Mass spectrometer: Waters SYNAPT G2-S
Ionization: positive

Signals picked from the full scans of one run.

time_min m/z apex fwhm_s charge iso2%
11.47 761.568 6.4e2 30 1 -
11.47 199.180 5.4e2 11 - -
11.47 405.334 4.2e2 4 - -
11.47 774.604 3.9e2 6 - -
11.49 745.535 6.6e2 19 1 -
11.49 499.317 5.4e2 10 - -
11.49 696.576 5.1e2 9 - -
11.49 476.408 4.9e2 4 - -
11.49 936.820 4.6e2 4 - -
11.49 772.534 4.2e2 8 - -
11.49 785.605 4.1e2 14 - -
11.49 776.532 4.1e2 12 - -
11.51 569.360 1.7e3 4 - -
11.51 553.389 1.6e3 4 - -
11.51 483.345 5.9e2 14 - -
11.51 574.540 3.9e2 13 - -
11.52 531.408 1.3e3 5 - -
11.52 706.507 5.7e2 18 - -
11.52 526.432 4.7e2 39 - -
11.54 719.529 6.1e2 9 - -
11.54 738.564 5.8e2 17 - -
11.54 240.233 4.5e2 40 - -
11.54 746.602 4.0e2 16 - -
11.56 748.554 4.7e2 29 - -
11.56 773.568 4.1e2 11 - -
11.59 1035.749 4.4e3 5 - -
11.59 544.455 1.0e3 6 1 -
11.59 1038.761 9.7e2 5 - -
11.59 814.575 8.4e2 6 1 -
11.59 462.392 6.1e2 5 - -
11.59 865.685 3.8e2 6 - -
11.59 789.608 3.7e2 17 - -
11.60 775.606 4.1e2 12 - -
11.60 187.144 3.7e2 97 - -
11.62 638.559 6.0e2 11 - -
11.62 423.219 4.0e2 30 - -
11.62 368.425 4.0e2 55 - -
11.62 946.756 4.0e2 38 1 -
11.64 782.599 8.7e2 38 1 -
11.64 930.734 8.4e2 9 - -
11.64 826.627 8.4e2 30 - -
11.64 694.544 5.4e2 12 - -
11.64 866.696 4.4e2 20 - -
11.64 354.285 4.3e2 63 - -
11.66 908.706 5.1e2 31 - -
11.66 482.404 4.2e2 93 - -
11.67 720.518 4.8e2 13 - -
11.67 731.523 4.7e2 38 - -
11.67 742.618 4.4e2 27 - -
11.67 621.367 3.9e2 9 - -
11.69 745.593 5.5e2 8 - -
11.69 994.744 4.7e2 16 - -
11.69 756.629 4.5e2 13 - -
11.69 777.556 3.8e2 11 - -
11.69 815.596 3.8e2 19 - -
11.69 561.366 3.8e2 20 - -
11.71 722.551 1.9e3 14 2 -
11.71 638.483 7.0e2 9 - -
11.71 950.714 6.1e2 12 1 -
11.71 762.575 4.8e2 37 - -
11.71 791.580 4.7e2 9 - -
11.72 682.511 9.0e2 43 - -
11.72 577.445 6.0e2 16 - -
11.72 761.570 5.7e2 24 - -
11.72 783.609 4.3e2 3 - -
11.72 551.503 4.2e2 28 - -
11.72 236.165 4.2e2 17 - -
11.72 871.646 4.0e2 7 - -
11.72 195.123 4.0e2 49 - -
11.72 810.629 4.0e2 10 - -
11.74 764.557 7.2e2 16 - -
11.74 814.595 4.4e2 30 - -
11.76 689.477 8.3e2 15 1 -
11.76 951.723 4.1e2 10 - -
11.78 957.748 8.4e2 16 - -
11.78 335.167 6.3e2 24 - -
11.78 664.506 4.3e2 22 - -
11.78 788.642 4.3e2 11 - -
11.78 557.409 4.1e2 34 - -
11.78 523.599 3.8e2 19 - -
11.79 906.684 8.7e2 8 1 52
11.79 732.499 4.5e2 11 - -
11.79 765.559 3.8e2 22 - -
11.81 402.357 6.2e2 89 - -
11.81 766.602 4.4e2 14 - -
11.81 599.411 3.8e2 7 - -
11.83 793.600 7.6e2 19 1 -
11.83 577.442 6.7e2 13 - -
11.83 536.612 6.2e2 12 - -
11.86 689.492 1.2e3 7 - -
11.86 793.592 1.0e3 15 1 -
11.86 542.565 8.5e2 6 1 -
11.86 726.537 7.6e2 25 1 -
11.86 906.694 5.8e2 6 1 78
11.86 475.355 5.0e2 7 - -
11.86 831.649 4.3e2 17 - -
11.86 621.454 4.3e2 40 1 -
11.86 512.417 4.2e2 33 - -
11.86 788.586 3.8e2 26 - -
11.86 811.571 3.7e2 10 - -
